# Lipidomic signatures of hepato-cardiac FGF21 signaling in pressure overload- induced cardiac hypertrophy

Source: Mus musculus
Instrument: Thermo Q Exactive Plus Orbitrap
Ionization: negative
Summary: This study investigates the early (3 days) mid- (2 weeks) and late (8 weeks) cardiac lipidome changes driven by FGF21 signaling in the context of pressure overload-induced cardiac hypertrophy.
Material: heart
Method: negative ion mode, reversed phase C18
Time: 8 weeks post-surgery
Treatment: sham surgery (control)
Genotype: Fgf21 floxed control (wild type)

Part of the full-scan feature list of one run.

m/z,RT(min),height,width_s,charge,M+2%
160.9342,0.65,3.0e5,11,-,-
218.8772,0.65,2.4e5,45,-,-
156.9798,0.65,2.2e5,8,-,-
306.9097,0.65,1.9e5,10,-,-
178.8872,0.65,1.7e5,17,-,-
176.8582,0.65,1.7e5,6,-,-
159.9805,0.65,1.6e5,8,-,-
158.9186,0.65,1.5e5,8,-,-
243.9528,0.65,1.1e5,6,-,-
160.9727,0.65,1.0e5,12,-,-
159.9379,0.65,9.1e4,9,-,-
233.9302,0.65,9.1e4,10,-,-
177.8878,0.65,8.7e4,13,-,-
176.9293,0.65,8.6e4,12,-,-
230.9312,0.65,8.2e4,13,-,-
263.9172,0.65,7.5e4,12,-,-
185.0809,0.65,7.5e4,8,-,-
249.8258,0.65,5.9e4,33,-,-
453.0179,0.65,5.8e4,17,-,-
158.0810,0.68,3.1e5,41,-,-
175.9676,0.68,1.4e5,6,-,-
236.9298,0.68,1.3e5,12,-,-
173.0294,0.68,1.2e5,11,-,-
177.9074,0.68,9.8e4,10,-,-
302.8652,0.68,9.0e4,21,-,-
314.8687,0.68,8.0e4,9,-,-
160.9171,0.68,7.6e4,11,-,-
229.1440,0.68,6.7e4,6,-,-
389.0064,0.68,6.1e4,14,-,-
333.8566,0.71,4.0e5,25,-,-
192.9579,0.71,2.3e5,7,-,-
243.1599,0.71,1.0e5,5,-,-
176.9122,0.71,6.9e4,18,-,-
167.1065,0.71,6.0e4,9,-,-
202.8563,0.72,2.3e5,26,-,-
341.8874,0.72,1.2e5,7,-,-
223.1334,0.72,7.7e4,11,-,-
306.8681,0.72,6.0e4,16,-,-
469.0547,0.74,3.1e5,4,-,-
209.9483,0.77,1.3e5,16,-,-
298.8671,0.77,8.2e4,22,-,-
309.1748,0.81,1.2e5,3,-,-
225.1854,0.81,9.0e4,4,-,-
194.0813,0.81,9.0e4,7,-,-
279.1637,0.81,7.3e4,8,-,-
245.8242,0.82,3.9e5,37,-,-
161.8928,0.82,3.7e5,7,-,-
330.8575,0.82,2.9e5,37,-,-
176.8583,0.82,1.3e5,16,-,-
555.2731,0.82,6.9e4,3,-,-
314.8692,0.82,6.2e4,9,-,-
269.2125,0.82,6.1e4,5,-,-
421.2261,0.82,6.1e4,8,-,-
220.8769,0.83,2.5e5,63,-,-
353.2008,0.83,9.3e4,3,-,-
209.8798,0.83,6.1e4,34,-,-
206.8783,0.83,6.0e4,19,-,-
217.8776,0.84,2.0e5,25,-,-
212.8487,0.84,2.0e5,14,-,-
586.3157,0.84,1.7e5,4,-,-
208.0971,0.84,1.4e5,3,-,-
192.8553,0.84,9.3e4,14,-,-
197.8513,0.84,8.0e4,34,-,-
251.2015,0.85,2.4e5,4,-,-
190.8583,0.85,1.1e5,23,-,-
397.2271,0.85,6.8e4,3,-,-
341.8879,0.85,6.4e4,8,-,-
295.2280,0.86,1.6e5,6,-,-
301.2177,0.86,8.6e4,3,-,-
195.8543,0.86,6.3e4,15,-,-
562.3155,0.88,1.5e5,5,-,-
293.1796,0.89,2.0e5,5,-,-
552.3100,0.92,2.7e5,4,-,-
610.1936,0.92,1.2e5,6,-,-
753.1307,0.92,1.1e5,5,-,-
629.3211,0.92,7.7e4,5,-,-
326.1840,0.92,6.4e4,9,-,-
233.1543,0.94,1.9e5,8,-,-
611.1910,0.94,1.6e5,5,-,-
859.5884,0.94,1.5e5,10,1,-
512.2994,0.94,8.1e4,6,-,-
415.0217,0.94,6.0e4,15,-,-
271.2281,0.96,1.7e5,4,-,-
327.2334,0.96,1.2e5,3,-,-
528.3095,0.96,6.9e4,3,-,-
538.3153,0.97,3.3e5,5,1,-
212.9973,0.97,6.0e4,46,-,-
614.3471,0.99,3.8e5,4,1,-
253.2172,0.99,2.2e5,4,-,-
712.2621,0.99,7.5e4,5,-,-
581.3216,0.99,6.3e4,5,-,-
178.8576,1.01,1.2e5,3,-,-
303.2333,1.01,1.1e5,3,-,-
210.8479,1.01,8.3e4,6,-,-
486.3441,1.01,7.5e4,3,-,-
504.3101,1.03,2.5e5,6,1,-
526.2944,1.03,1.8e5,3,1,-
297.2438,1.03,1.2e5,5,-,-
422.3283,1.03,1.1e5,5,-,-
528.2736,1.03,6.5e4,3,-,-
468.3333,1.04,4.0e5,4,1,-
488.3046,1.04,2.6e5,4,1,-
514.3202,1.04,2.2e5,6,1,-
424.3440,1.04,1.1e5,4,-,-
388.2537,1.04,7.9e4,4,-,-
325.2392,1.04,6.1e4,3,-,-
526.3152,1.05,2.5e5,4,1,-
188.0918,1.05,7.6e4,5,-,-
156.8970,1.05,5.9e4,55,-,-
245.8946,1.06,2.5e5,24,-,-
485.3275,1.06,9.7e4,4,-,-
381.2323,1.06,8.0e4,3,-,-
244.8291,1.06,7.2e4,20,-,-
161.8928,1.08,3.9e5,27,-,-
536.2998,1.08,2.0e5,4,1,-
250.1447,1.08,8.1e4,3,-,-
178.8577,1.09,1.4e5,8,-,-
176.8583,1.10,7.1e4,9,-,-
425.2587,1.10,6.7e4,3,-,-
376.8362,1.10,6.0e4,13,-,-
198.9034,1.11,2.1e5,24,-,-
171.8842,1.11,1.3e5,28,-,-
623.1587,1.11,1.1e5,4,-,-
526.2941,1.12,1.4e5,4,-,-
249.1495,1.12,1.1e5,4,-,-
737.1365,1.12,8.6e4,6,-,-
241.8251,1.12,8.0e4,34,-,-
485.2831,1.14,7.8e4,4,-,-
929.5652,1.15,3.4e5,4,-,-
564.2041,1.15,1.7e5,5,-,-
959.6116,1.15,1.5e5,8,1,-
567.2014,1.15,1.5e5,5,-,-
613.2067,1.15,1.2e5,6,-,-
612.2093,1.15,1.1e5,4,-,-
236.8415,1.16,6.0e4,9,-,-
255.2326,1.18,2.1e5,4,-,-
159.9744,1.20,2.1e5,17,-,-
624.3521,1.20,1.9e5,5,-,-
839.6193,1.20,1.2e5,7,1,-
654.3090,1.21,4.0e5,5,1,-
859.5882,1.21,3.7e5,7,1,22
172.0968,1.21,3.0e5,65,-,-
688.2617,1.21,2.9e5,5,-,-
689.2597,1.21,2.7e5,5,1,-
480.3000,1.21,2.6e5,6,1,-
444.3336,1.21,2.3e5,5,-,-
557.3210,1.21,2.3e5,5,-,-
1061.6796,1.21,1.2e5,5,-,-
460.2839,1.21,1.2e5,4,-,-
400.3440,1.21,1.0e5,4,-,-
305.0230,1.21,7.8e4,13,-,-
593.0442,1.21,6.8e4,13,-,-
437.0236,1.21,5.8e4,21,-,-
530.3026,1.23,2.3e5,5,-,-
608.3186,1.23,1.7e5,5,-,-
241.0103,1.23,1.2e5,13,-,-
762.6005,1.23,1.1e5,6,1,-
188.0918,1.23,1.1e5,8,-,-
567.0288,1.23,6.4e4,8,-,-
230.9880,1.23,5.8e4,10,-,-
359.8461,1.25,1.1e5,44,-,-
341.8577,1.25,9.1e4,7,-,-
451.0022,1.25,5.9e4,9,-,-
506.3255,1.28,8.4e4,8,1,-
212.9973,1.28,5.9e4,17,-,-
158.8919,1.29,3.5e5,85,-,-
470.3490,1.29,2.5e5,4,1,-
330.8574,1.29,1.9e5,4,-,-
439.2740,1.29,6.1e4,3,-,-
198.9034,1.31,2.5e5,4,-,-
390.2691,1.32,1.6e5,3,-,-
584.3577,1.32,1.5e5,4,-,-
161.8844,1.35,4.0e5,31,-,-
198.9034,1.35,2.6e5,8,-,-
524.3361,1.37,3.1e5,5,1,-
592.3627,1.37,1.0e5,5,-,-
176.8583,1.37,8.8e4,7,-,-
210.8479,1.38,8.1e4,10,-,-
338.8581,1.39,2.0e5,26,-,-
526.3518,1.43,3.4e5,6,1,-
494.3256,1.43,7.2e4,4,-,-
349.8171,1.46,9.4e4,27,-,-
210.8478,1.46,8.5e4,6,-,-
245.8242,1.47,3.7e5,25,-,-
330.8576,1.47,2.9e5,22,-,-
217.8776,1.47,2.7e5,24,-,-
171.8842,1.47,1.8e5,24,-,-
202.8564,1.47,1.6e5,26,-,-
174.9550,1.47,1.5e5,158,-,-
207.8778,1.47,1.3e5,23,-,-
333.8567,1.49,3.2e5,25,-,-
205.8770,1.49,9.4e4,25,-,-
301.8664,1.49,7.9e4,22,-,-
341.8844,1.50,8.0e4,21,-,-
184.8887,1.51,3.8e5,17,-,-
180.8585,1.51,2.2e5,26,-,-
466.2942,1.51,1.3e5,4,-,-
161.8928,1.52,3.4e5,6,-,-
332.8560,1.52,1.9e5,26,-,-
190.8583,1.52,1.0e5,24,-,-
204.8781,1.52,8.6e4,24,-,-
228.8534,1.52,8.0e4,23,-,-
334.8556,1.53,3.6e5,25,-,-
198.8636,1.53,2.6e5,18,-,-
200.8505,1.53,1.9e5,26,-,-
201.8790,1.53,7.4e4,23,-,-
192.8554,1.53,6.5e4,24,-,-
258.9008,1.54,3.8e5,26,-,-
248.8257,1.54,3.7e5,26,-,-
335.8567,1.54,2.2e5,24,-,-
178.8577,1.54,1.5e5,16,-,-
177.8589,1.54,1.5e5,25,-,-
304.8660,1.54,1.1e5,25,-,-
302.8653,1.54,8.3e4,17,-,-
195.8543,1.54,7.1e4,23,-,-
198.9035,1.55,2.9e5,12,-,-
216.8532,1.55,2.7e5,27,-,-
247.8922,1.55,6.0e4,24,-,-
241.8252,1.58,8.1e4,24,-,-
242.8233,1.59,3.6e5,26,-,-
176.8583,1.59,8.1e4,15,-,-
210.8479,1.61,7.4e4,10,-,-
184.8887,1.64,3.6e5,4,-,-
225.1239,1.64,3.0e5,78,-,-
161.9124,1.64,1.4e5,26,-,-
197.8513,1.64,8.4e4,24,-,-
245.8946,1.65,3.8e5,26,-,-
652.3838,1.67,9.4e4,6,-,-
554.3371,1.69,2.1e5,4,-,-
508.3311,1.69,1.8e5,4,1,-
218.8773,1.69,1.3e5,25,-,-
342.8556,1.69,1.1e5,13,-,-
671.2855,1.69,1.1e5,6,-,-
839.6194,1.69,8.4e4,6,-,-
819.2169,1.69,7.6e4,7,1,-
230.9879,1.69,6.4e4,7,-,-
859.5884,1.71,3.3e5,5,1,-
682.3397,1.71,3.3e5,5,1,-
716.2933,1.71,2.8e5,5,-,-
283.2644,1.71,2.6e5,6,-,-
717.2910,1.71,2.4e5,6,1,-
585.3521,1.71,2.2e5,5,1,-
558.3335,1.71,2.0e5,5,1,31
636.3500,1.71,1.1e5,6,-,-
762.6008,1.71,9.8e4,5,-,-
840.6223,1.71,7.5e4,5,-,-
591.0469,1.71,5.8e4,6,-,-
594.3781,1.75,2.4e5,5,1,-
564.3312,1.76,1.2e5,5,-,-
230.9880,1.76,5.9e4,6,-,-
327.2334,1.80,3.6e5,2,1,-
505.1134,1.80,1.3e5,3,-,-
503.1125,1.80,7.8e4,3,-,-
502.1142,1.80,7.2e4,3,-,-
176.8581,1.80,6.4e4,3,-,-
504.1148,1.80,6.3e4,3,-,-
427.1587,1.81,2.8e5,3,1,-
443.1536,1.81,2.1e5,3,1,-
330.8576,1.84,3.0e5,11,-,-
178.8577,1.84,1.5e5,6,-,-
176.8582,1.84,7.5e4,3,-,-
178.8577,1.89,1.4e5,7,-,-
184.8887,1.91,3.8e5,25,-,-
161.8928,1.91,3.4e5,27,-,-
158.0810,1.91,2.8e5,34,-,-
202.8564,1.91,1.9e5,41,-,-
158.8894,1.91,8.6e4,5,-,-
176.8583,1.91,6.7e4,6,-,-
473.2830,1.91,6.6e4,6,-,-
497.0245,1.91,6.5e4,9,-,-
216.8532,1.92,3.4e5,46,-,-
507.1497,1.92,3.2e5,4,-,-
150.8883,1.92,2.5e5,5,-,-
501.1516,1.92,2.4e5,4,-,-
505.1491,1.92,2.1e5,4,-,-
504.1507,1.92,2.0e5,4,-,-
506.1509,1.92,1.6e5,4,-,-
509.1519,1.92,1.5e5,4,-,-
503.1499,1.92,1.3e5,4,-,-
667.5332,1.92,1.2e5,4,-,-
152.8854,1.92,1.0e5,5,-,-
244.9036,1.94,1.3e5,22,-,-
210.8479,1.94,8.5e4,17,-,-
478.3905,1.94,7.0e4,3,-,-
245.0042,1.94,5.8e4,27,-,-
337.0299,1.94,5.8e4,7,-,-
403.1587,1.98,6.0e4,3,-,-
176.8582,2.00,6.8e4,5,-,-
554.3831,2.06,8.4e4,7,1,-
914.5414,2.07,7.0e4,16,-,-
218.8773,2.10,1.3e5,7,-,-
161.8928,2.12,3.4e5,9,-,-
379.1589,2.12,1.2e5,4,-,-
395.1534,2.12,7.9e4,3,-,-
176.8583,2.12,7.1e4,11,-,-
180.9724,2.15,1.3e5,42,-,-
494.3258,2.15,5.9e4,5,-,-
178.8577,2.24,1.4e5,16,-,-
218.8772,2.27,1.3e5,7,-,-
176.8583,2.30,6.9e4,6,-,-
326.1882,2.32,1.6e5,60,-,-
176.8582,2.36,7.2e4,2,-,-
244.9035,2.37,7.4e4,7,-,-
178.8577,2.38,1.3e5,9,-,-
210.8478,2.39,8.7e4,7,-,-
396.2184,2.40,7.0e4,4,-,-
161.8928,2.48,3.4e5,20,-,-
218.8773,2.48,1.3e5,7,-,-
176.8582,2.49,7.6e4,3,-,-
622.4094,2.50,6.3e4,5,-,-
330.8576,2.51,3.1e5,46,-,-
161.8928,2.55,3.5e5,3,-,-
218.8773,2.55,1.6e5,13,-,-
176.8583,2.55,7.4e4,4,-,-
228.8533,2.57,7.2e4,54,-,-
300.8657,2.58,6.4e4,24,-,-
161.8928,2.59,3.3e5,4,-,-
176.8583,2.59,5.9e4,4,-,-
202.8572,2.61,1.1e5,6,-,-
508.3412,2.61,5.9e4,5,-,-
441.2036,2.64,3.1e5,4,1,-
374.1726,2.68,3.1e5,5,1,-
178.8577,2.68,1.6e5,13,-,-
436.1322,2.68,1.3e5,4,-,-
430.1338,2.68,1.0e5,3,-,-
433.1329,2.68,9.4e4,4,-,-
241.8252,2.68,8.7e4,68,-,-
349.8171,2.68,8.6e4,98,-,-
210.8479,2.68,8.0e4,23,-,-
434.1311,2.68,7.8e4,4,-,-
358.8482,2.68,7.3e4,13,-,-
435.1331,2.68,6.6e4,4,-,-
587.0713,2.68,6.2e4,4,-,-
245.0041,2.68,5.9e4,14,-,-
371.1538,2.70,2.6e5,4,-,-
433.1134,2.70,9.9e4,4,-,-
590.0899,2.70,7.3e4,4,-,-
427.1147,2.70,6.4e4,4,-,-
324.8947,2.70,5.8e4,18,-,-
178.8577,2.76,1.4e5,9,-,-
337.0298,2.76,6.6e4,17,-,-
164.8879,2.78,1.9e5,8,-,-
212.8487,2.78,1.4e5,175,-,-
158.8893,2.78,1.4e5,7,-,-
214.8587,2.78,7.8e4,6,-,-
176.8583,2.78,7.4e4,13,-,-
214.8508,2.78,5.8e4,67,-,-
184.8887,2.81,4.0e5,51,-,-
274.8960,2.81,3.8e5,6,-,-
202.8563,2.81,3.7e5,6,-,-
489.2166,2.81,3.7e5,5,-,-
161.8928,2.81,3.7e5,16,-,-
240.9112,2.81,3.4e5,8,-,-
184.8629,2.81,3.3e5,6,-,-
177.9074,2.81,3.1e5,6,-,-
161.9124,2.81,2.9e5,7,-,-
723.5954,2.81,2.8e5,5,-,-
259.9009,2.81,2.7e5,6,-,-
326.1882,2.81,2.7e5,13,-,-
745.6110,2.81,2.7e5,6,1,-
183.9162,2.81,2.4e5,187,-,-
341.8847,2.81,2.1e5,15,-,-
573.1469,2.81,2.1e5,5,-,-
197.8557,2.81,2.0e5,9,-,-
312.1725,2.81,1.9e5,69,-,-
227.9066,2.81,1.9e5,102,-,-
265.1481,2.81,1.9e5,13,-,-
197.8513,2.81,1.9e5,8,-,-
156.9798,2.81,1.8e5,6,-,-
190.8583,2.81,1.8e5,8,-,-
557.1519,2.81,1.7e5,5,-,-
311.1637,2.81,1.6e5,8,-,-
217.8533,2.81,1.5e5,10,-,-
340.2037,2.81,1.5e5,73,-,-
195.8543,2.81,1.4e5,9,-,-
161.8883,2.81,1.4e5,7,-,-
162.8872,2.81,1.3e5,7,-,-
151.8884,2.81,1.2e5,5,-,-
160.8876,2.81,1.1e5,6,-,-
163.8885,2.81,1.1e5,6,-,-
182.9183,2.81,1.0e5,14,-,-
256.9063,2.81,9.9e4,8,-,-
196.8780,2.81,9.7e4,8,-,-
170.8320,2.81,8.6e4,6,-,-
166.8900,2.81,8.4e4,6,-,-
209.8220,2.81,7.5e4,19,-,-
725.6426,2.81,7.4e4,9,-,-
185.8631,2.81,7.0e4,4,-,-
293.1796,2.81,7.0e4,11,-,-
314.8659,2.81,6.9e4,15,-,-
222.8736,2.81,6.5e4,9,-,-
190.8479,2.81,6.4e4,18,-,-
340.8867,2.81,6.3e4,7,-,-
275.8959,2.81,6.3e4,9,-,-
238.9320,2.81,6.2e4,13,-,-
218.8512,2.81,5.9e4,7,-,-
158.0810,2.83,3.5e5,54,-,-
186.8870,2.83,2.8e5,48,-,-
174.8598,2.83,1.7e5,187,-,-
325.1809,2.83,1.3e5,109,1,66
